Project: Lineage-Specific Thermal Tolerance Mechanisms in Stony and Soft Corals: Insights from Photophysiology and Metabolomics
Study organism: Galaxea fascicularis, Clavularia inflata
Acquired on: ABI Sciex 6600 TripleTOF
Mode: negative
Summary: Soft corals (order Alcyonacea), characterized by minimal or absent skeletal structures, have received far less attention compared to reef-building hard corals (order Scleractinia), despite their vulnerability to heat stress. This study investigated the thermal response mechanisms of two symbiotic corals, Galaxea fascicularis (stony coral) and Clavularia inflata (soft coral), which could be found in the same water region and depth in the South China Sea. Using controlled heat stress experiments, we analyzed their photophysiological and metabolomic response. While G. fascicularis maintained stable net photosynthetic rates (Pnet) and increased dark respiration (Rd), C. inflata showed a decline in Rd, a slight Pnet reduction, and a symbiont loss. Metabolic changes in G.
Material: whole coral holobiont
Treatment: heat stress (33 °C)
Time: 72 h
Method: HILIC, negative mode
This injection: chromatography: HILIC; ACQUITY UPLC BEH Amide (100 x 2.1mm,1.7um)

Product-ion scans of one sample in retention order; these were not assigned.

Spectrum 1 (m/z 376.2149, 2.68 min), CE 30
Product m/z;Abund
236.2054;100
218.1892;77
59.0148;40
42.0002;13

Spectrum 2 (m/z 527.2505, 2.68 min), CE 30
Product m/z;Abund
527.2517;100
225.0058;1

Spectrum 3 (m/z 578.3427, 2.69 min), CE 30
Product m/z;Abund
527.2462;100
436.2731;30
527.2274;17
141.0544;9
436.2878;5

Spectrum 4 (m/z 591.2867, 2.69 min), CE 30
Product m/z;Abund
345.2532;100

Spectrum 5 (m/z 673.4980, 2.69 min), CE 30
Product m/z;Abund
673.4991;100
140.0101;7

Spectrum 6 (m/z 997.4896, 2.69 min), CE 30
Product m/z;Abund
997.4835;100
997.5332;63
997.5844;12
997.6299;4

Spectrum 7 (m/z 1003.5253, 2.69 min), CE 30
Product m/z;Abund
1003.5175;100
289.1722;6

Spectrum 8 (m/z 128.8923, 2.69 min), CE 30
Product m/z;Abund
128.8923;100

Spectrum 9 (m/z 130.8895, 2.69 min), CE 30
Product m/z;Abund
130.8891;100

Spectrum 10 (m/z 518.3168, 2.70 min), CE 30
Product m/z;Abund
466.3305;100
301.9847;12
468.3206;7
250.9852;4
197.9793;4

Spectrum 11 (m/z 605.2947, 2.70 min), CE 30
Product m/z;Abund
605.3007;100
462.9971;6
383.4722;5
140.9807;5

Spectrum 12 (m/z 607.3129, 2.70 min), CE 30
Product m/z;Abund
607.3082;100
531.1591;19
571.1416;15
557.3310;9

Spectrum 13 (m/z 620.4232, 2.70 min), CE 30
Product m/z;Abund
620.4216;100
201.1534;57
546.3371;30
327.2337;25
436.2863;9
546.3120;4
327.2106;3
283.2349;3

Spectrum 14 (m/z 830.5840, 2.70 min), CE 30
Product m/z;Abund
830.5905;100
812.5774;29
780.5908;6
780.5645;3
771.5153;3

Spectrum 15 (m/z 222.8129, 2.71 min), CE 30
Product m/z;Abund
128.8913;100
128.8997;86

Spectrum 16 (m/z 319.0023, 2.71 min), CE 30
Product m/z;Abund
144.8728;100
138.9884;49

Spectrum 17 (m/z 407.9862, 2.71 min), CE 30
Product m/z;Abund
142.9714;100
246.9842;99
87.9712;39

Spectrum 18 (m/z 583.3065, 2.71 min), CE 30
Product m/z;Abund
583.3134;100
509.3550;5
306.2418;3

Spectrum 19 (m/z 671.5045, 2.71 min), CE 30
Product m/z;Abund
671.5137;100
535.1640;7

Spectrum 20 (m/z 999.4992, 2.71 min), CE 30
Product m/z;Abund
999.5117;100
415.1320;8
945.4904;7
397.1313;5
289.1832;4
397.1593;2
249.1691;1
275.2018;1

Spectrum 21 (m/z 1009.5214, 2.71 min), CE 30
Product m/z;Abund
1009.5082;100
999.5198;4

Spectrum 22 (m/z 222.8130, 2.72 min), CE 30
Product m/z;Abund
128.8936;100

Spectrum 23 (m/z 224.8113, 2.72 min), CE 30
Product m/z;Abund
130.8902;100
180.9427;62
128.8958;52

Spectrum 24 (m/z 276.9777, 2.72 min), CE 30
Product m/z;Abund
258.9179;100
240.8968;69
144.8695;42
258.9284;40
135.0332;17

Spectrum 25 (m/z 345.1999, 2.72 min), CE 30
Product m/z;Abund
130.0891;100
143.1229;39
74.0261;38
203.0185;31

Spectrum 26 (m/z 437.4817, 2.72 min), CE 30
Product m/z;Abund
142.9726;100
196.0384;73
250.9754;66
376.2344;61
195.9784;44
140.0152;25
197.0411;22
140.9741;12

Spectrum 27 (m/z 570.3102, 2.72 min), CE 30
Product m/z;Abund
520.3223;100
570.3173;58
301.2027;25
248.9791;23
520.3831;22
407.9793;20
125.9472;5

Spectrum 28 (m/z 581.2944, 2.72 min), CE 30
Product m/z;Abund
581.2936;100

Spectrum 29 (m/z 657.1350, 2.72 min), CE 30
Product m/z;Abund
657.1292;100
581.2949;56
655.4117;40
140.0160;28

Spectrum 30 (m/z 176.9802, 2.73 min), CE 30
Product m/z;Abund
92.0300;100
59.0140;60

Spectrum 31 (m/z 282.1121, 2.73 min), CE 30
Product m/z;Abund
70.9444;100

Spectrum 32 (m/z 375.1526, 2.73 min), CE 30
Product m/z;Abund
129.0567;100
173.0091;93
167.0714;91
59.0156;81
123.0824;78

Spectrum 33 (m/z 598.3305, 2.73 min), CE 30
Product m/z;Abund
546.3375;100
327.2304;56
283.2458;30
548.3719;25
218.1046;23
548.3441;14
329.2426;12
229.1897;8
546.3653;7
193.9807;6
328.2268;5
236.1138;3

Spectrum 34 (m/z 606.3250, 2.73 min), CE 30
Product m/z;Abund
331.2620;100
556.3362;99
510.2039;59

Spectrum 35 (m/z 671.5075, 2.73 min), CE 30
Product m/z;Abund
671.5156;100
635.1912;1

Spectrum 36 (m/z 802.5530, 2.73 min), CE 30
Product m/z;Abund
802.5566;100
784.5528;18
752.5458;17
784.5303;13
752.5673;7
800.0274;3
784.4929;2
750.5361;2
365.2658;1

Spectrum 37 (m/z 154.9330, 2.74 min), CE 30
Product m/z;Abund
59.0149;100
76.9705;23

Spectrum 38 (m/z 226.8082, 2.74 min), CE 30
Product m/z;Abund
132.8917;100
130.8893;99
132.8856;60
112.9877;55
41.0042;33

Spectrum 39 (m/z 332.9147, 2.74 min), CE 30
Product m/z;Abund
258.9220;100
260.9197;43
198.9570;6
258.9511;3

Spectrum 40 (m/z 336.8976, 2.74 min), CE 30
Product m/z;Abund
257.0046;100
258.9171;80
255.0108;53
274.8782;41
240.9087;39
144.8656;30
138.9884;29

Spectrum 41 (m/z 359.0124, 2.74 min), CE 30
Product m/z;Abund
59.0145;100
279.1106;70
154.9091;65
143.0317;62
217.0063;61
201.0238;44
43.0003;20

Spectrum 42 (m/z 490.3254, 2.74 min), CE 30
Product m/z;Abund
490.3216;100
197.9716;48
250.9677;48
248.9792;37
452.0760;27
199.8686;24
195.9749;24
322.9973;23
140.9674;15
140.9749;10
142.9725;8

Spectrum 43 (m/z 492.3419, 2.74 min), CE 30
Product m/z;Abund
492.3474;100
252.9741;4

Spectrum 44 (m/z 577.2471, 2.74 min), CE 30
Product m/z;Abund
287.1547;100
541.2360;82
407.0811;48
559.2585;28

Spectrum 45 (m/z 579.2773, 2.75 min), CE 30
Product m/z;Abund
579.2793;100
579.4774;1

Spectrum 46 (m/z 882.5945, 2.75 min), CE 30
Product m/z;Abund
832.6169;100
882.5961;84
832.6021;64
846.3157;55
814.5645;54
832.5832;45
579.2730;38

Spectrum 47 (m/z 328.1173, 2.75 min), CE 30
Product m/z;Abund
176.0755;100
162.0491;96
91.0539;72
87.9718;35

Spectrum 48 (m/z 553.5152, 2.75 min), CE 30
Product m/z;Abund
299.0450;100
329.4738;79

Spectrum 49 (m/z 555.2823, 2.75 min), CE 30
Product m/z;Abund
555.2831;100
225.0070;1

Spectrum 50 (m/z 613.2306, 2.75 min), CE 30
Product m/z;Abund
555.2812;100
613.2268;54
356.9867;37
577.2549;4

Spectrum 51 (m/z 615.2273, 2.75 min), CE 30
Product m/z;Abund
615.2264;100
358.9821;43
555.2849;24
557.2794;17
377.0001;7
284.9351;5
242.9422;5
212.9207;4
577.2382;2
182.9215;2
376.0038;2
555.3126;2

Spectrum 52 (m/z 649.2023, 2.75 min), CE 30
Product m/z;Abund
613.2284;100
356.9879;14

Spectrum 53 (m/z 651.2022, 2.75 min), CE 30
Product m/z;Abund
615.2280;100
613.2278;51
358.9849;11
356.9904;7

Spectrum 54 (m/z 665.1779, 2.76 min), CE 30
Product m/z;Abund
629.1990;100
613.2300;79
372.9792;31
615.2339;24
372.9626;17
390.9736;14
629.2412;8

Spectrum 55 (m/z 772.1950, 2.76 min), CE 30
Product m/z;Abund
660.1671;100
643.1580;90
736.2130;42
734.4197;38
623.1795;12
128.8906;8

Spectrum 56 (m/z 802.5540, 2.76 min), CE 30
Product m/z;Abund
802.5521;100
784.5441;30
752.5518;27
784.5739;9
365.2627;3
516.6603;2
347.2484;1

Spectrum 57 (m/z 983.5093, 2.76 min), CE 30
Product m/z;Abund
983.5119;100
802.5499;6
947.5624;2

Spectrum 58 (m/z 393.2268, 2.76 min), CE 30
Product m/z;Abund
164.0677;100
116.0712;84
135.0805;30
73.0291;22

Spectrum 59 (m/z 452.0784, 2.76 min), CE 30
Product m/z;Abund
320.9861;100
408.1018;33
130.0874;26
408.0840;13
235.9702;13
280.9924;11
219.9740;5

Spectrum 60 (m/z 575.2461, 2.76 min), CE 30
Product m/z;Abund
575.2523;100
539.2335;26

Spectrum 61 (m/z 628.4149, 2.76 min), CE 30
Product m/z;Abund
365.3095;100
409.2995;79
218.1048;58
409.3195;26

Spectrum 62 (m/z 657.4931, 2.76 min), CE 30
Product m/z;Abund
657.4963;100
140.0114;1

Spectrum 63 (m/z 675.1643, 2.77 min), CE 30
Product m/z;Abund
657.4914;100
675.1697;59
637.1578;53
615.2220;22
639.1535;21
657.5209;12
393.3176;12
639.1957;6
657.5329;3
637.1184;3

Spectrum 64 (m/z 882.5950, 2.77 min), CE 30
Product m/z;Abund
832.5872;100
882.6082;83
832.6116;53
846.3301;20
814.6106;20
823.5103;16
787.5203;15
832.5264;12
830.5038;8
808.6246;6
814.5765;4

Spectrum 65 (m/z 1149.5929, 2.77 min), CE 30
Product m/z;Abund
1149.5940;100
1149.6464;8
1149.6769;4

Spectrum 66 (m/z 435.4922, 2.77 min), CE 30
Product m/z;Abund
193.9804;100
142.9715;78
140.9764;73
248.9886;54
319.9224;49
195.9805;48
127.9409;39
144.9717;33
319.8822;24
195.9677;10
87.9745;6

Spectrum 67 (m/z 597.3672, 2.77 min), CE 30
Product m/z;Abund
547.3380;100
328.2336;36
327.2282;23
284.2458;18
283.2373;17
218.0962;16
502.2714;11
561.1960;6
161.1403;4
302.9832;4
230.1969;3

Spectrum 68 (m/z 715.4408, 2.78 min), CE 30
Product m/z;Abund
715.4504;100
657.4954;74
629.4257;28
629.4032;12
584.3472;10
657.5355;10
665.4337;9
657.5746;6
677.5535;4

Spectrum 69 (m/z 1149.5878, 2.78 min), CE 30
Product m/z;Abund
1149.6057;100
1149.5554;10

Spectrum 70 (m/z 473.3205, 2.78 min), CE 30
Product m/z;Abund
401.3344;100
464.3135;65
385.3518;39
473.3257;22
464.2978;22
401.3505;20
429.3322;16

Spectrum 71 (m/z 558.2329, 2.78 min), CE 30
Product m/z;Abund
508.3358;100
522.2568;67
283.2570;55
508.3604;20
520.2364;14
253.9857;5
197.9602;5

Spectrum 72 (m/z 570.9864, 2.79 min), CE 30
Product m/z;Abund
409.9882;100
461.0023;91
303.9709;74
123.9473;47
195.9766;20
142.9706;17

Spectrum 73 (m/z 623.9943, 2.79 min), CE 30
Product m/z;Abund
588.2098;100
586.2297;100
464.2379;67
356.9662;58
128.8923;35
586.1771;25

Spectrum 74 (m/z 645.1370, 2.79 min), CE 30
Product m/z;Abund
645.1378;100
533.1495;96
609.1652;87
565.1722;7
531.1714;6
537.1787;4
565.1451;3

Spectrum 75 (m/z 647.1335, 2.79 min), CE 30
Product m/z;Abund
609.1550;100
535.1473;89
533.1445;82
565.1627;56
611.1710;28
611.2199;21
611.1437;16
609.1865;7
567.1443;5
125.9472;5
645.1258;4

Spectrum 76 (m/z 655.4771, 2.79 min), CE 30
Product m/z;Abund
655.4789;100
619.1766;25
617.2109;5
140.0111;3
625.4327;2

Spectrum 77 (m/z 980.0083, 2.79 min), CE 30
Product m/z;Abund
695.3333;100
694.6637;50
696.0236;25

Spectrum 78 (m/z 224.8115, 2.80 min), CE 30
Product m/z;Abund
128.8936;100
130.8943;76

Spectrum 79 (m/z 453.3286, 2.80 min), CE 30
Product m/z;Abund
145.0619;100
453.3325;71
127.0503;37
187.0685;34

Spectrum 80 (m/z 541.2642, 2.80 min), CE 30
Product m/z;Abund
193.9762;100
467.3240;78
142.9722;14

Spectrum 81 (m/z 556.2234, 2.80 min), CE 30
Product m/z;Abund
520.2398;100
281.2490;68
506.3188;61
520.2206;15
197.9529;9

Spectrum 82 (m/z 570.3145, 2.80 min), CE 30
Product m/z;Abund
520.3690;100
520.3065;62
520.3376;62
301.2527;38
406.0302;33
354.9857;31
142.9722;20
218.0997;16
301.2223;10

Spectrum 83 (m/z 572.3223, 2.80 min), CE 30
Product m/z;Abund
572.3289;100
536.2245;81
520.3672;64
528.0831;48
520.3072;48
283.2635;35
140.9750;33
301.2247;12

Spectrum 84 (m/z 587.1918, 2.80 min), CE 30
Product m/z;Abund
433.0697;100
587.1967;43
358.9914;37
462.2883;31
357.9969;27
537.3690;25
279.0458;24
409.9815;22
87.0084;3

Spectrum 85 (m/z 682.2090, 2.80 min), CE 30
Product m/z;Abund
630.4261;100
578.1914;36
585.3602;28
548.2035;23
546.1699;23
590.1549;22
411.2939;7
644.2350;4
410.3197;3

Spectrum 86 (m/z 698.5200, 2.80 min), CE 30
Product m/z;Abund
698.5209;100
648.3864;25
661.1924;12
648.4359;7

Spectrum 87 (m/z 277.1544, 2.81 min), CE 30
Product m/z;Abund
214.9125;100
240.9058;87
258.9209;80
258.9382;60
258.9100;20

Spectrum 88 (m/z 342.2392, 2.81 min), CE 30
Product m/z;Abund
130.0876;100

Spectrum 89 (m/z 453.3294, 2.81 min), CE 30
Product m/z;Abund
145.0578;100
187.0703;84
127.0512;41
125.0717;32
169.0562;19
453.3248;15
145.0701;13

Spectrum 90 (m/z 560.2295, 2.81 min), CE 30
Product m/z;Abund
524.2501;100
508.3315;84
527.2509;63
522.2545;42
283.2600;39
522.2762;23
510.3607;14
508.3943;6
140.9142;5
510.3342;3

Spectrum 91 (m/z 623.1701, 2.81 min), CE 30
Product m/z;Abund
587.1896;100
585.2018;43
358.9813;15
356.9856;9
195.9795;7
140.9787;6
515.9878;6
193.9769;4
